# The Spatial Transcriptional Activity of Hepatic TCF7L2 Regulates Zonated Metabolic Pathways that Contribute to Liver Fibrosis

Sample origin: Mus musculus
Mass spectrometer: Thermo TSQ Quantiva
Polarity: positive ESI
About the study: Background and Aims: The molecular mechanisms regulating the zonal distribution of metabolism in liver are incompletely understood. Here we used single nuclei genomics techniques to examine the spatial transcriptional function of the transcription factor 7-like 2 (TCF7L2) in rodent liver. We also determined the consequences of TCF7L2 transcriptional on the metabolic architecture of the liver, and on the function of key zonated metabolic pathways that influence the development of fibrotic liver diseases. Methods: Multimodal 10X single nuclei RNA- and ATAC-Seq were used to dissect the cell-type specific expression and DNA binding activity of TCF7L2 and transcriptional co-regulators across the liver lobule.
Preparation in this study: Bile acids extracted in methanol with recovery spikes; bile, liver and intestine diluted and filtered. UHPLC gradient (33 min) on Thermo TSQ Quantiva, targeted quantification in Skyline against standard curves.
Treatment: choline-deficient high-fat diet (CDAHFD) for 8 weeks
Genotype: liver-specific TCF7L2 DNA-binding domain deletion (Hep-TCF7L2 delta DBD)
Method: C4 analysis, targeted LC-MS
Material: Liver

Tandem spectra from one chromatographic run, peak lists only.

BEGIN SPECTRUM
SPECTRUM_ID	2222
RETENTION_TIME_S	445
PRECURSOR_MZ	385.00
Mass  Height
385.000  1.000
END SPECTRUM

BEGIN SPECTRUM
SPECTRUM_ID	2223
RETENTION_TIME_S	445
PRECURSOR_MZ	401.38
Mass  Height
177.190  0.043
383.330  0.041
401.380  1.000
END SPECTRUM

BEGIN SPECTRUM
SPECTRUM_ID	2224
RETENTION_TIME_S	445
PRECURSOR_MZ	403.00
Mass  Height
385.000  0.008
403.000  1.000
END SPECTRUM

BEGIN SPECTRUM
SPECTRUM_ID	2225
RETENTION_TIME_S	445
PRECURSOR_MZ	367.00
Mass  Height
367.000  1.000
END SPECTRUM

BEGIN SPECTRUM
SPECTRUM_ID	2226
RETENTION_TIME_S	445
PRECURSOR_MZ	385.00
Mass  Height
385.000  1.000
END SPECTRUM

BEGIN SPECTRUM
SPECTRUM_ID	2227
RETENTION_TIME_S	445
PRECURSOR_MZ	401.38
Mass  Height
177.190  0.036
383.330  0.035
401.380  1.000
END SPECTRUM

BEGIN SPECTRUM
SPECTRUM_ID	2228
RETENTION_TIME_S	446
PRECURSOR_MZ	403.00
Mass  Height
385.000  0.007
403.000  1.000
END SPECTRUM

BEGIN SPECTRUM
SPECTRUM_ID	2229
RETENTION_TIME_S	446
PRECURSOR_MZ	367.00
Mass  Height
367.000  1.000
END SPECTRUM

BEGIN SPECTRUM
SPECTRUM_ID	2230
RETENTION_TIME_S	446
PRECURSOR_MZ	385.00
Mass  Height
385.000  1.000
END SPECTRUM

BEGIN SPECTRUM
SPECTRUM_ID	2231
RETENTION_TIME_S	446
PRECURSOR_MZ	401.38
Mass  Height
177.190  0.025
383.330  0.028
401.380  1.000
END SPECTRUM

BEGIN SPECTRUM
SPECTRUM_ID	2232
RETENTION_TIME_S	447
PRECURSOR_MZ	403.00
Mass  Height
403.000  1.000
END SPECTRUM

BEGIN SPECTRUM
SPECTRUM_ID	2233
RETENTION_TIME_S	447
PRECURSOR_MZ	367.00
Mass  Height
367.000  1.000
END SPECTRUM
